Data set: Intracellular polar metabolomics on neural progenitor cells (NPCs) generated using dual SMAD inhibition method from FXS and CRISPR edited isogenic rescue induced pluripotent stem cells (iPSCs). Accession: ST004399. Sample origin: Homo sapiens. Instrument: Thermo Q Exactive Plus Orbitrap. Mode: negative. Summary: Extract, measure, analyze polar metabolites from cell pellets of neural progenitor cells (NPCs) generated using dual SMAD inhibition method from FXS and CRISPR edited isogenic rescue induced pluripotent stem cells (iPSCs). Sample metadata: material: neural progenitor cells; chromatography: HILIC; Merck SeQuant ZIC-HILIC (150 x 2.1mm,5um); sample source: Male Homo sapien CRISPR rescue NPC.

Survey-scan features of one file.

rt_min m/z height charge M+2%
5.14 153.066 1.3e5 - -
5.14 121.003 1.1e5 - -
5.15 269.979 1.3e5 - -
5.17 106.980 8.2e5 - -
5.17 89.020 7.5e5 - -
5.17 91.027 7.4e5 - -
5.17 221.012 5.5e5 - -
5.17 186.045 4.7e5 - -
5.17 356.122 2.1e5 - -
5.17 89.018 2.1e5 - -
5.17 92.974 9.2e4 - -
5.19 135.055 3.7e5 - -
5.19 152.001 3.7e5 - -
5.19 89.050 3.5e5 - -
5.19 89.014 2.1e5 - -
5.21 134.052 2.5e5 - -
5.24 89.020 5.8e5 - -
5.24 89.026 5.0e5 - -
5.24 88.996 3.0e5 - -
5.24 90.970 1.5e5 - -
5.24 133.996 1.1e5 - -
5.26 89.027 4.0e5 - -
5.26 89.031 2.6e5 - -
5.26 304.053 1.3e5 - -
5.26 208.061 1.1e5 - -
5.27 391.909 1.6e5 - -
5.28 120.056 8.8e5 - -
5.28 146.965 8.0e5 - -
5.28 313.931 7.7e5 - -
5.28 160.051 2.7e5 - -
5.28 94.003 2.7e5 - -
5.28 76.003 2.6e5 - -
5.28 188.057 2.5e5 - -
5.28 200.093 2.3e5 - -
5.28 108.055 2.2e5 - -
5.28 110.043 2.0e5 - -
5.28 165.077 2.0e5 - -
5.28 89.015 1.9e5 - -
5.28 167.034 1.9e5 - -
5.28 203.093 1.7e5 - -
5.28 120.019 1.6e5 - -
5.28 135.019 1.5e5 - -
5.28 191.093 1.5e5 - -
5.28 155.035 1.3e5 - -
5.28 314.931 1.3e5 - -
5.28 142.040 1.3e5 - -
5.28 139.003 1.2e5 - -
5.28 126.019 1.2e5 - -
5.28 219.077 1.1e5 - -
5.28 122.071 9.5e4 - -
5.31 134.035 9.7e5 - -
5.31 103.039 3.7e5 - -
5.31 138.030 2.4e5 - -
5.31 146.054 2.1e5 - -
5.31 177.041 1.5e5 - -
5.31 96.968 1.3e5 - -
5.31 98.035 1.1e5 - -
5.31 180.077 1.1e5 - -
5.31 172.070 1.0e5 - -
5.31 162.030 9.8e4 - -
5.33 235.953 7.0e5 - -
5.33 153.055 1.6e5 - -
5.33 114.935 1.4e5 - -
5.33 179.082 1.3e5 - -
5.33 164.034 9.7e4 - -
5.34 322.069 3.5e5 1 -
5.36 94.029 9.2e5 - -
5.36 168.066 2.1e5 - -
5.36 204.066 1.7e5 - -
5.36 192.066 1.5e5 - -
5.36 149.071 1.5e5 - -
5.36 195.077 9.5e4 - -
5.36 489.035 5.5e5 1 15
5.36 567.012 1.1e5 - -
5.38 209.949 4.2e5 - -
5.38 134.052 2.6e5 - -
5.38 134.054 1.4e5 - -
5.38 181.061 1.1e5 - -
5.38 156.066 8.8e4 - -
5.38 419.043 9.5e4 - -
5.40 85.028 9.9e5 - -
5.40 118.021 1.1e5 - -
5.40 133.045 9.5e4 - -
5.43 203.093 2.0e5 - -
5.43 237.053 1.6e5 - -
5.43 166.061 1.5e5 - -
5.43 108.032 1.2e5 - -
5.43 171.077 1.0e5 - -
5.43 125.071 1.0e5 - -
5.43 190.050 9.4e4 - -
5.43 237.060 1.3e5 - -
5.45 133.051 9.7e5 - -
5.45 146.054 1.9e5 - -
5.45 163.049 1.3e5 - -
5.45 176.082 1.3e5 - -
5.45 154.061 1.2e5 - -
5.45 149.035 9.6e4 - -
5.45 93.045 9.3e4 - -
5.47 79.955 8.5e5 - -
5.50 135.055 3.1e5 - -
5.50 180.033 1.6e5 - -
5.50 81.033 1.0e5 - -
5.50 499.168 1.4e5 - -
5.50 481.161 9.2e4 - -
5.52 95.979 9.8e5 - -
5.52 96.976 7.5e5 - -
5.52 513.147 3.3e5 - -
5.52 134.041 3.1e5 - -
5.52 133.059 2.5e5 - -
5.52 132.041 1.6e5 - -
5.52 117.055 1.2e5 - -
5.52 170.081 1.1e5 - -
5.53 275.048 1.8e5 - -
5.53 237.042 1.4e5 - -
5.54 129.031 1.0e6 - -
5.54 80.964 7.8e5 - -
5.54 237.064 4.7e5 - -
5.54 237.115 4.5e5 - -
5.54 93.970 1.8e5 - -
5.54 182.081 1.1e5 - -
5.55 235.076 5.7e5 - -
5.57 134.052 3.3e5 - -
5.57 177.066 1.2e5 - -
5.57 146.024 1.1e5 - -
5.57 185.092 9.9e4 - -
5.57 222.077 9.6e4 - -
5.57 241.091 1.2e5 - -
5.59 90.026 3.8e5 - -
5.59 448.180 3.6e5 - -
5.62 299.092 1.5e5 - -
5.62 155.009 1.4e5 - -
5.62 247.130 1.1e5 - -
5.62 414.156 9.8e4 - -
5.62 185.111 9.5e4 - -
5.62 237.111 5.9e5 - -
5.62 237.068 4.9e5 - -
5.62 260.077 1.4e5 - -
5.62 238.875 8.9e4 - -
5.64 240.084 1.6e5 - -
5.64 293.049 1.3e5 - -
5.64 471.177 1.1e5 - -
5.64 236.971 4.8e5 - -
5.64 326.111 8.8e4 - -
5.66 96.976 6.5e5 - -
5.66 80.964 6.1e5 - -
5.66 277.071 2.8e5 - -
5.66 148.042 2.5e5 - -
5.66 446.128 2.5e5 - -
5.66 137.023 1.9e5 - -
5.66 97.181 1.6e5 - -
5.66 153.055 1.6e5 - -
5.66 267.093 1.3e5 - -
5.66 143.070 1.2e5 - -
5.67 237.206 5.7e5 - -
5.69 237.118 2.2e5 - -
5.69 246.099 9.2e4 - -
5.69 237.055 2.7e5 - -
5.69 255.100 1.4e5 - -
5.69 227.104 1.2e5 - -
5.69 223.073 1.1e5 - -
5.71 91.029 8.3e5 - -
5.71 189.003 3.4e5 - -
5.71 267.073 1.3e5 - -
5.71 213.077 1.2e5 - -
5.71 136.053 8.8e4 - -
5.71 427.103 8.3e5 1 -
5.73 208.028 2.3e5 - -
5.73 504.189 2.0e5 - -
5.73 237.212 1.8e5 - -
5.73 248.079 1.3e5 - -
5.76 134.041 3.0e5 - -
5.76 89.036 1.9e5 - -
5.76 152.071 1.5e5 - -
5.76 193.050 1.0e5 - -
5.76 126.904 9.4e4 - -
5.76 513.147 4.2e5 - -
5.76 425.172 1.5e5 - -
5.78 411.108 9.6e5 1 -
5.78 94.029 8.6e5 - -
5.78 87.007 8.6e5 - -
5.78 148.043 8.5e5 - -
5.78 118.040 8.2e5 - -
5.78 146.071 3.4e5 - -
5.78 498.176 3.3e5 - -
5.78 108.055 2.8e5 - -
5.78 79.956 2.7e5 - -
5.78 428.134 2.7e5 - -
5.78 196.061 2.3e5 - -
5.78 126.055 2.1e5 - -
5.78 161.082 1.8e5 - -
5.78 174.066 1.8e5 - -
5.78 165.077 1.7e5 - -
5.78 447.130 1.6e5 - -
5.78 135.067 1.5e5 - -
5.78 137.060 1.3e5 - -
5.78 142.040 1.3e5 - -
5.78 232.084 1.2e5 - -
5.78 162.055 1.2e5 - -
5.78 176.082 1.2e5 - -
5.78 204.066 1.1e5 - -
5.78 116.070 1.1e5 - -
5.78 195.077 1.0e5 - -
5.78 251.105 1.0e5 - -
5.78 205.050 9.1e4 - -
5.78 98.035 9.0e4 - -
5.78 181.061 8.9e4 - -
5.78 579.208 3.3e5 - -
5.78 315.069 1.2e5 - -
5.80 116.034 7.9e5 - -
5.80 203.082 6.2e5 - -
5.80 302.052 3.8e5 1 -
5.80 134.051 2.4e5 - -
5.80 164.082 1.7e5 - -
5.80 74.992 1.2e5 - -
5.80 190.050 1.1e5 - -
5.80 185.046 9.8e4 - -
5.80 167.082 9.0e4 - -
5.83 126.019 6.1e5 - -
5.83 128.932 1.4e5 - -
5.83 133.997 1.1e5 - -
5.85 144.029 1.0e6 - -
5.85 187.072 4.4e5 - -
5.85 336.058 1.5e5 - -
5.85 171.102 1.4e5 - -
5.85 302.001 1.2e5 - -
5.85 110.043 1.2e5 - -
5.85 103.998 1.0e5 - -
5.87 120.056 8.8e5 - -
5.87 171.067 8.8e5 - -
5.87 134.035 8.4e5 - -
5.87 130.040 8.3e5 - -
5.87 136.050 7.0e5 - -
5.87 159.067 6.9e5 - -
5.87 175.062 5.0e5 - -
5.87 189.077 4.4e5 - -
5.87 162.066 4.2e5 - -
5.87 172.062 4.1e5 - -
5.87 173.046 4.1e5 - -
5.87 144.056 4.0e5 - -
5.87 213.089 3.8e5 - -
5.87 173.082 3.5e5 - -
5.87 160.051 3.4e5 - -
5.87 187.062 3.3e5 - -
5.87 135.055 3.0e5 - -
5.87 149.046 3.0e5 - -
5.87 158.046 2.8e5 - -
5.87 214.073 2.8e5 - -
5.87 119.024 2.6e5 - -
5.87 185.082 2.5e5 - -
5.87 212.094 2.4e5 - -
5.87 164.046 2.2e5 - -
5.87 201.077 2.2e5 - -
5.87 135.030 2.2e5 - -
5.87 211.073 2.1e5 - -
5.87 119.060 2.1e5 - -
5.87 156.056 2.0e5 - -
5.87 191.057 1.9e5 - -
5.87 200.057 1.7e5 - -
5.87 169.050 1.5e5 - -
5.87 203.093 1.4e5 - -
5.87 205.072 1.3e5 - -
5.87 149.071 1.3e5 - -
5.87 114.935 1.3e5 - -
5.87 177.041 1.2e5 - -
5.90 176.001 4.5e5 - -
5.90 134.041 2.8e5 - -
5.90 210.078 2.8e5 - -
5.90 133.040 2.4e5 - -
5.90 116.024 2.2e5 - -
5.90 567.012 2.1e5 1 20
5.90 339.077 1.8e5 - -
5.90 96.055 1.6e5 - -
5.90 144.066 1.6e5 - -
5.90 152.071 1.5e5 - -
5.90 96.044 1.2e5 - -
5.90 111.044 1.2e5 - -
5.90 222.077 1.2e5 - -
5.90 164.034 9.7e4 - -
5.90 163.039 9.4e4 - -
5.92 134.041 3.0e5 - -
5.95 82.040 5.6e5 - -
5.95 320.062 5.4e5 1 -
5.95 95.024 3.7e5 - -
5.95 352.064 1.9e5 1 -
5.95 76.003 1.6e5 - -
5.95 406.127 1.5e5 1 10
5.95 124.970 1.4e5 - -
5.95 167.057 1.3e5 - -
5.95 190.043 1.0e5 - -
5.97 122.035 8.6e5 - -
5.97 124.990 7.1e5 - -
5.97 147.067 6.3e5 - -
5.97 81.044 6.2e5 - -
5.97 107.024 5.4e5 - -
5.97 108.019 5.2e5 - -
5.97 84.044 4.5e5 - -
5.97 110.035 4.5e5 - -
5.97 177.077 3.6e5 - -
5.97 138.066 3.0e5 - -
5.97 138.030 2.1e5 - -
5.97 152.045 2.1e5 - -
5.97 123.019 2.0e5 - -
5.97 94.003 2.0e5 - -
5.97 93.045 1.7e5 - -
5.97 166.061 1.6e5 - -
5.97 70.028 1.5e5 - -
5.97 135.019 1.4e5 - -
5.97 162.041 1.3e5 - -
5.97 94.982 1.3e5 - -
5.97 173.056 1.1e5 - -
5.97 147.042 1.1e5 - -
5.97 205.050 9.6e4 - -
5.97 107.060 9.0e4 - -
5.99 137.035 5.7e5 - -
5.99 104.034 4.6e5 - -
5.99 149.045 4.2e5 - -
5.99 320.011 4.1e5 1 12
5.99 397.989 3.2e5 1 -
5.99 135.055 2.7e5 - -
5.99 164.071 1.7e5 - -
5.99 234.077 9.2e4 - -
6.02 129.031 9.2e5 - -
6.02 71.012 6.4e5 - -
6.02 167.034 3.5e5 - -
6.02 180.033 1.5e5 - -
6.02 188.093 1.2e5 - -
6.02 208.061 1.1e5 - -
6.02 172.051 9.5e4 - -
6.02 164.034 9.4e4 - -
6.02 163.039 8.8e4 - -
6.04 183.067 2.3e5 - -
6.04 200.093 1.8e5 - -
6.04 153.030 1.2e5 - -
6.06 203.067 2.7e5 - -
6.06 74.992 2.1e5 - -
6.06 133.059 2.0e5 - -
6.06 242.078 1.7e5 - -
6.06 212.075 1.4e5 - -
6.06 144.037 9.4e4 - -
6.09 133.051 1.0e6 - -
6.09 134.035 8.2e5 - -
6.09 116.927 3.7e5 - -
6.09 120.019 2.4e5 - -
6.09 94.003 2.3e5 - -
6.09 188.057 1.9e5 - -
6.09 161.082 1.9e5 - -
6.09 174.066 1.8e5 - -
6.09 135.066 1.7e5 - -
6.09 148.014 1.6e5 - -
6.09 158.035 1.5e5 - -
6.09 203.093 1.4e5 - -
6.09 102.018 1.4e5 - -
6.09 118.004 1.3e5 - -
6.09 185.046 1.3e5 - -
6.09 115.014 1.2e5 - -
6.09 244.084 1.1e5 - -
6.09 98.035 8.8e4 - -
6.11 194.905 4.1e5 - -
6.11 135.944 3.7e5 - -
6.11 339.200 2.1e5 - -
6.11 137.939 1.5e5 - -
6.11 117.055 9.2e4 - -
6.14 108.995 8.1e5 - -
6.14 120.065 6.1e5 - -
6.14 297.153 2.5e5 1 -
6.14 135.029 2.0e5 - -
6.14 150.030 2.0e5 - -
6.14 181.050 2.0e5 - -
6.14 155.045 1.3e5 - -
6.14 207.066 1.1e5 - -
6.16 312.172 1.2e5 - -
6.16 208.061 1.1e5 - -
6.16 282.962 9.7e4 - -
6.18 193.050 1.1e5 - -
6.18 192.066 9.2e4 - -
6.18 360.939 8.8e4 1 -
6.21 113.034 3.8e5 - -
6.21 161.008 2.0e5 - -
6.21 301.024 1.4e5 - -
6.21 283.013 9.5e4 - -
6.23 71.012 6.8e5 - -
6.23 157.025 4.5e5 - -
6.23 134.096 1.1e5 - -
6.23 210.931 1.1e5 - -
6.23 153.066 9.1e4 - -
6.26 192.033 7.3e5 - -
6.26 139.006 1.9e5 - -
6.26 326.188 1.1e5 - -
6.26 366.051 1.1e5 1 -
6.26 165.040 9.7e4 - -
6.28 91.029 5.6e5 - -
6.28 365.999 1.7e5 - -
6.28 94.982 1.4e5 - -
6.30 384.061 1.4e5 1 -
6.30 188.985 1.1e5 - -
6.30 133.997 1.0e5 - -
6.30 185.092 9.6e4 - -
6.30 203.056 9.5e4 - -
6.33 134.053 1.4e5 - -
6.33 171.138 1.3e5 - -
